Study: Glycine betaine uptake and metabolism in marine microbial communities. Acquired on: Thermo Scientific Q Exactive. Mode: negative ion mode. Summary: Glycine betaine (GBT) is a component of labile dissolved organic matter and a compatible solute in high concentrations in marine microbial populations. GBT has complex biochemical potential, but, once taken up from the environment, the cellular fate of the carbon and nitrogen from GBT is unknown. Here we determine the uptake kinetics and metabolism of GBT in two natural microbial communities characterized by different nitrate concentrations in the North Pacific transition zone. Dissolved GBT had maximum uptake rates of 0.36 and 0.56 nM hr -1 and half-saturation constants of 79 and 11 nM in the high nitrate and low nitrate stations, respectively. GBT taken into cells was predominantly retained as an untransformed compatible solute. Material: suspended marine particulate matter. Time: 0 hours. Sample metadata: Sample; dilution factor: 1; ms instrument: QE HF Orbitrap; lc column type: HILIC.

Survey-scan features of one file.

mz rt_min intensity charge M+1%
106.0399 7.54 5.9e6 - -
178.8435 7.54 4.4e6 - -
61.9871 7.54 4.4e6 - -
180.8415 7.54 4.3e6 - -
107.0352 7.54 4.0e6 - -
132.0557 7.54 1.5e6 - -
145.0510 7.54 9.9e5 - -
264.7367 7.57 1.6e6 - -
78.9177 7.60 3.2e7 - -
142.9163 7.61 4.4e6 - -
262.7388 7.61 1.5e6 - -
140.9184 7.63 4.4e6 - -
106.0399 7.66 5.8e6 1 4
107.0352 7.66 1.4e6 - -
132.0557 7.66 9.5e5 - -
60.9958 7.69 7.4e6 - -
184.8224 7.71 9.6e5 - -
60.9918 7.72 7.1e8 1 0
60.0079 7.75 2.8e6 - -
80.9640 7.75 1.2e6 - -
61.0005 7.77 1.5e6 - -
182.8244 7.81 1.8e6 - -
180.8264 7.83 9.8e5 - -
106.0400 8.03 9.3e6 1 5
107.0352 8.03 2.4e6 - -
132.0557 8.03 1.6e6 - -
91.0290 8.03 1.1e6 - -
145.0511 8.03 1.1e6 - -
60.8695 8.09 7.9e5 - -
60.9830 8.10 1.5e6 - -
94.9794 8.16 1.4e6 - -
61.0005 8.16 1.4e6 - -
61.0005 8.21 1.6e6 - -
94.9795 8.27 1.5e6 - -
106.0399 8.32 1.2e7 1 5
107.0352 8.32 3.1e6 - -
109.0396 8.32 2.3e6 - -
83.0239 8.32 2.1e6 - -
132.0557 8.32 1.8e6 - -
65.0133 8.32 1.6e6 - -
145.0510 8.32 1.2e6 - -
82.0399 8.32 1.2e6 - -
121.0509 8.32 9.4e5 - -
136.0507 8.32 9.0e5 - -
92.0242 8.32 8.7e5 - -
148.0507 8.32 8.6e5 - -
171.0669 8.32 8.5e5 - -
163.0618 8.32 7.5e5 - -
60.9833 8.35 1.4e6 - -
60.9879 8.37 7.5e6 - -
107.0352 8.48 1.4e6 - -
169.8333 8.51 8.1e5 - -
80.9156 8.52 1.7e6 - -
136.8907 8.52 8.8e5 - -
134.8937 8.54 2.6e6 - -
61.0005 8.55 1.3e6 - -
98.9657 8.60 1.3e6 - -
106.0399 8.62 5.9e6 - -
155.9103 8.62 1.1e6 1 13
151.0253 8.66 2.0e6 - -
92.9269 8.70 1.4e6 - -
132.0557 8.70 8.6e5 - -
61.0009 8.74 1.1e6 - -
60.9833 8.76 9.7e5 - -
150.0413 8.77 2.0e6 - -
153.0387 8.77 1.5e6 1 6
128.8911 8.81 6.4e6 - -
92.9269 8.81 1.8e6 - -
94.9239 8.85 1.3e6 - -
155.0011 9.15 1.2e6 - -
61.9871 9.26 2.4e6 - -
70.9448 9.41 9.3e5 - -
61.9871 9.43 2.3e6 - -
197.8075 9.51 5.0e7 - -
132.8668 9.51 2.5e6 - -
134.8640 9.51 1.8e6 - -
61.9871 9.54 2.6e6 - -
70.9448 9.66 1.6e6 - -
72.9419 9.68 1.4e6 - -
61.9871 9.74 2.7e6 - -
92.9269 9.77 1.5e6 - -
96.9686 9.79 1.4e7 1 1
94.9239 9.81 1.1e6 - -
130.8882 9.82 8.5e6 1 10
128.8911 9.82 7.5e6 1 12
60.9828 9.82 9.3e5 - -
132.8669 9.82 7.7e5 - -
289.0698 9.84 7.6e5 - -
134.8937 9.86 2.0e6 - -
155.9103 9.86 1.0e6 1 9
60.9829 9.87 1.2e6 - -
80.9640 9.92 1.2e6 - -
60.9957 9.93 7.0e6 - -
106.0399 9.93 4.7e6 - -
94.9794 9.93 1.2e6 - -
132.0557 9.93 1.0e6 - -
253.0930 9.93 8.3e5 - -
145.0510 9.93 8.2e5 - -
107.0352 9.95 1.5e6 - -
109.0396 9.95 1.2e6 - -
167.0203 9.96 4.2e6 1 6
61.0003 9.96 1.3e6 - -
135.0289 9.98 8.5e5 - -
98.9657 10.01 2.0e6 - -
60.9831 10.05 1.3e6 - -
115.0026 10.13 2.7e6 1 5
61.0003 10.16 1.5e6 - -
96.9686 10.25 2.6e6 - -
94.9794 10.33 1.5e6 - -
61.0005 10.33 1.4e6 - -
90.9702 10.37 9.0e5 - -
60.9828 10.46 1.3e6 - -
96.9686 10.48 1.9e6 - -
60.8695 10.48 7.9e5 - -
96.9686 10.54 1.9e6 - -
106.0399 10.56 5.8e6 - -
107.0352 10.56 1.8e6 - -
109.0396 10.56 1.4e6 - -
132.0557 10.56 1.3e6 - -
145.0511 10.56 8.2e5 - -
60.9880 10.62 7.2e6 - -
60.9831 10.68 1.4e6 - -
124.0063 10.69 4.8e6 - -
61.9871 10.73 2.6e6 - -
172.9572 10.74 3.9e6 - -
94.9794 10.76 1.2e7 - -
76.9688 10.76 1.1e6 - -
128.0315 10.77 2.4e6 - -
154.9465 10.79 1.5e6 - -
116.9274 10.85 1.0e6 - -
61.9871 10.87 3.0e6 - -
61.0013 10.89 1.4e6 - -
60.9830 10.92 1.5e6 - -
60.9879 10.97 6.9e6 - -
165.0186 11.06 5.0e6 - -
121.0285 11.06 2.1e6 - -
60.9831 11.08 1.6e6 - -
106.0400 11.14 7.3e6 1 5
107.0352 11.14 2.1e6 - -
132.0557 11.14 1.4e6 - -
145.0511 11.14 1.1e6 - -
60.9958 11.17 7.7e6 1 3
61.0004 11.25 1.6e6 - -
106.0400 11.32 6.6e6 - -
83.0239 11.32 1.7e6 - -
109.0397 11.32 1.7e6 - -
91.0290 11.32 1.0e6 - -
65.0134 11.32 7.6e5 - -
145.0510 11.33 8.9e5 - -
60.8695 11.35 7.5e5 - -
107.0352 11.43 2.2e6 - -
132.0557 11.43 1.3e6 - -
145.0511 11.43 1.1e6 - -
60.9666 11.52 8.2e5 - -
106.0399 11.55 5.2e6 - -
60.9830 11.63 1.5e6 - -
90.9702 11.63 1.1e6 - -
94.9794 11.68 1.9e6 - -
106.0399 11.70 6.2e6 - -
145.0510 11.70 1.0e6 - -
61.0006 11.73 1.5e6 - -
94.9794 11.78 2.0e6 - -
353.1496 11.90 3.7e6 - -
351.0414 11.90 1.4e6 1 14
61.0005 11.97 1.6e6 - -
60.9817 11.97 8.9e5 - -
146.0450 12.04 4.5e6 1 6
60.9837 12.06 9.8e5 - -
60.9829 12.12 1.5e6 - -
61.0004 12.29 1.5e6 - -
60.9831 12.32 1.5e6 - -
121.0434 12.42 4.5e6 1 6
117.0182 12.42 1.4e6 - -
60.8695 12.42 8.8e5 - -
60.9829 12.47 1.5e6 - -
90.9702 12.51 1.2e6 - -
60.9828 12.58 1.5e6 - -
61.0009 12.66 1.4e6 - -
109.0396 12.70 1.5e6 - -
145.0510 12.70 9.4e5 - -
91.0290 12.70 7.5e5 - -
353.1496 12.77 3.0e6 - -
60.8695 12.77 7.7e5 - -
60.9831 12.78 1.6e6 - -
121.0284 12.78 7.7e5 - -
165.0186 12.80 3.0e6 1 11
62.9961 12.81 8.5e6 - -
83.0239 12.85 1.8e6 - -
109.0396 12.85 1.7e6 - -
106.0399 12.86 6.5e6 - -
107.0352 12.86 2.3e6 - -
132.0557 12.86 1.5e6 - -
131.0353 12.88 8.6e5 - -
60.9831 12.96 1.5e6 - -
133.0132 12.96 9.7e5 - -
94.9795 13.10 1.1e6 - -
60.9831 13.12 1.4e6 - -
145.0510 13.16 1.1e6 - -
60.8695 13.16 8.2e5 - -
65.0134 13.19 8.0e5 - -
61.0008 13.32 1.5e6 - -
60.9833 13.34 1.6e6 - -
106.0400 13.37 5.9e6 - -
107.0352 13.37 2.1e6 - -
74.9926 13.51 1.5e6 - -
60.0079 13.56 1.9e6 - -
106.0399 13.62 7.5e6 - -
107.0352 13.62 2.1e6 - -
60.9831 13.62 1.5e6 - -
132.0557 13.62 1.5e6 - -
145.0510 13.62 1.1e6 - -
91.0290 13.62 1.1e6 - -
60.9825 13.65 1.0e6 - -
61.0003 13.70 1.6e6 - -
60.9667 13.76 9.2e5 - -
60.9832 13.78 1.4e6 - -
140.9765 13.84 9.2e6 - -
95.9831 13.84 4.8e6 - -
61.0006 13.84 1.7e6 - -
60.9824 13.87 1.5e6 - -
60.8694 13.89 8.8e5 - -
61.9952 13.90 1.2e7 - -
109.0396 13.90 1.4e6 - -
145.0511 13.90 7.8e5 - -
106.0399 13.92 5.0e6 - -
107.0352 13.92 1.6e6 - -
60.9918 13.93 7.9e8 1 0
96.7137 13.93 9.6e5 - -
315.8650 13.93 7.5e5 - -
330.8422 13.95 1.4e6 - -
96.9589 13.96 9.8e8 1 0
194.9270 13.96 1.8e8 1 0
97.9583 13.96 7.9e6 - -
79.9561 13.96 3.6e6 - -
195.9265 13.96 2.8e6 - -
176.9162 13.96 1.9e6 - -
60.9835 13.96 1.8e6 - -
292.8952 13.96 1.3e6 - -
216.8967 13.96 1.3e6 - -
316.8611 13.99 1.0e6 - -
98.9631 14.01 8.0e6 - -
96.9667 14.01 7.3e6 - -
96.9762 14.01 1.5e6 - -
97.2049 14.01 1.1e6 - -
96.7138 14.01 1.1e6 - -
216.9091 14.03 4.1e6 - -
314.8647 14.03 4.0e6 - -
60.0079 14.03 2.3e6 - -
61.1146 14.06 8.9e5 - -
96.9086 14.07 8.6e5 - -
60.9958 14.09 8.3e6 - -
60.9880 14.09 8.2e6 - -
60.9667 14.09 1.2e6 - -
96.9774 14.09 9.3e5 - -
106.0399 14.11 1.1e7 - -
107.0352 14.11 5.0e6 - -
109.0396 14.11 2.6e6 - -
83.0239 14.11 2.6e6 - -
132.0557 14.11 2.3e6 - -
145.0510 14.11 2.2e6 - -
91.0290 14.11 1.8e6 - -
131.0354 14.11 1.6e6 - -
148.0507 14.11 1.2e6 - -
136.0507 14.11 1.1e6 - -
118.0400 14.11 1.0e6 - -
65.0134 14.11 1.0e6 - -
92.0242 14.11 9.3e5 - -
68.0130 14.11 8.0e5 - -
136.9391 14.15 1.7e6 - -
60.9829 14.15 1.7e6 - -
118.9410 14.17 1.5e6 - -
61.0022 14.17 9.1e5 - -
61.0006 14.20 1.7e6 - -
88.9869 14.22 2.2e6 - -
61.0002 14.25 1.6e6 - -
60.9833 14.30 1.6e6 - -
60.9828 14.39 1.4e6 - -
90.9702 14.39 1.1e6 - -
145.0511 14.41 8.6e5 - -
65.0133 14.41 8.5e5 - -
107.0352 14.46 2.1e6 - -
90.9702 14.48 1.1e6 - -
60.9879 14.49 6.7e6 - -
60.9829 14.49 1.3e6 - -
60.9668 14.54 9.4e5 - -
60.9831 14.56 1.3e6 - -
83.0239 14.57 1.4e6 - -
109.0396 14.57 1.3e6 - -
61.0016 14.69 1.0e6 - -
96.9589 14.72 1.4e6 - -
90.9702 14.75 1.1e6 - -
60.8695 14.86 7.5e5 - -
60.9879 14.95 6.4e6 - -
60.9958 15.00 6.9e6 - -
61.9871 15.04 1.6e6 - -
145.0511 15.08 8.0e5 - -
107.0352 15.13 2.0e6 - -
61.9871 15.23 1.6e6 - -
60.9831 15.27 1.4e6 - -
61.0019 15.34 1.2e6 - -
60.9831 15.41 1.3e6 - -
61.0010 15.41 7.9e5 - -
65.0133 15.46 1.4e6 - -
61.0003 15.48 1.5e6 - -
61.0011 15.52 1.4e6 - -
116.9275 15.59 1.8e6 - -
131.0353 15.62 7.8e5 - -
163.0617 15.63 8.3e5 - -
60.9957 15.68 6.9e6 - -
106.0399 15.70 9.9e6 1 5
107.0352 15.70 3.6e6 - -
132.0557 15.70 2.4e6 - -
131.0353 15.70 1.3e6 - -
130.0400 15.70 1.1e6 - -
118.0400 15.70 1.1e6 - -
90.0086 15.70 1.0e6 - -
171.0669 15.70 1.0e6 - -
121.0509 15.70 9.8e5 - -
120.0556 15.70 9.3e5 - -
148.0507 15.70 9.3e5 - -
122.0348 15.70 9.0e5 - -
105.0447 15.70 9.0e5 - -
136.0506 15.70 8.4e5 - -
134.0350 15.70 8.2e5 - -
163.0617 15.70 8.0e5 - -
157.0512 15.70 7.6e5 - -
61.0005 15.82 1.2e6 - -
209.0088 15.82 9.1e5 - -
60.9832 15.84 1.5e6 - -
61.1145 15.85 8.1e5 - -
60.8696 15.85 7.8e5 - -
60.9830 15.95 1.5e6 - -
61.0009 15.95 1.3e6 - -
106.0399 16.00 8.3e6 1 6
132.0557 16.00 1.8e6 - -
65.0133 16.00 1.3e6 - -
91.0290 16.00 1.2e6 - -
148.0507 16.00 9.9e5 - -
92.0242 16.00 9.9e5 - -
136.0507 16.00 9.2e5 - -
131.0354 16.00 8.8e5 - -
122.0349 16.00 8.7e5 - -
68.0130 16.00 8.1e5 - -
163.0617 16.00 7.6e5 - -
121.0509 16.00 7.6e5 - -
109.0396 16.01 2.5e6 1 6
145.0511 16.01 1.5e6 - -
60.9829 16.20 1.2e6 - -
60.9835 16.23 9.2e5 - -
68.0130 16.23 9.2e5 - -
131.0353 16.23 8.2e5 - -
82.0286 16.23 8.1e5 - -
92.0242 16.23 7.9e5 - -
60.9957 16.28 6.3e6 - -
60.9667 16.36 8.3e5 - -
60.9830 16.41 1.2e6 - -
60.9830 16.45 1.5e6 - -
61.0019 16.45 7.8e5 - -
255.2330 16.47 2.4e6 1 18
131.0353 16.61 7.8e5 - -
60.9831 16.69 1.5e6 - -
60.9879 16.74 7.2e6 - -
61.0008 16.77 1.4e6 - -
60.9836 16.77 9.8e5 - -
60.0079 16.83 2.0e6 - -
106.0399 16.91 1.2e7 1 5
60.9958 16.91 7.1e6 - -
107.0352 16.91 4.9e6 - -
109.0396 16.91 4.3e6 - -
83.0239 16.91 3.9e6 - -
91.0290 16.91 2.1e6 - -
145.0510 16.91 2.0e6 - -
65.0133 16.91 1.7e6 - -
68.0130 16.91 1.6e6 - -
148.0507 16.91 1.5e6 - -
92.0242 16.91 1.5e6 - -
136.0506 16.91 1.4e6 - -
66.0085 16.91 1.4e6 - -
122.0349 16.91 1.2e6 - -
60.9827 16.91 1.2e6 - -
82.0286 16.91 1.1e6 - -
121.0509 16.91 9.8e5 - -
131.0353 16.91 9.8e5 - -
134.0350 16.91 9.4e5 - -
82.0399 16.91 8.7e5 - -
81.0446 16.91 8.6e5 - -
108.0192 16.91 8.4e5 - -
150.0664 16.91 8.3e5 - -
95.0239 16.91 8.2e5 - -
107.0240 16.91 8.2e5 - -
60.9832 16.99 1.4e6 - -
96.9589 16.99 1.1e6 - -
60.9827 17.13 1.3e6 - -
65.0133 17.14 1.3e6 - -
68.0130 17.14 8.5e5 - -
107.0352 17.16 2.9e6 - -
132.0557 17.16 2.0e6 - -
61.0004 17.16 1.6e6 - -
148.0508 17.16 1.0e6 - -
120.0557 17.16 9.1e5 - -
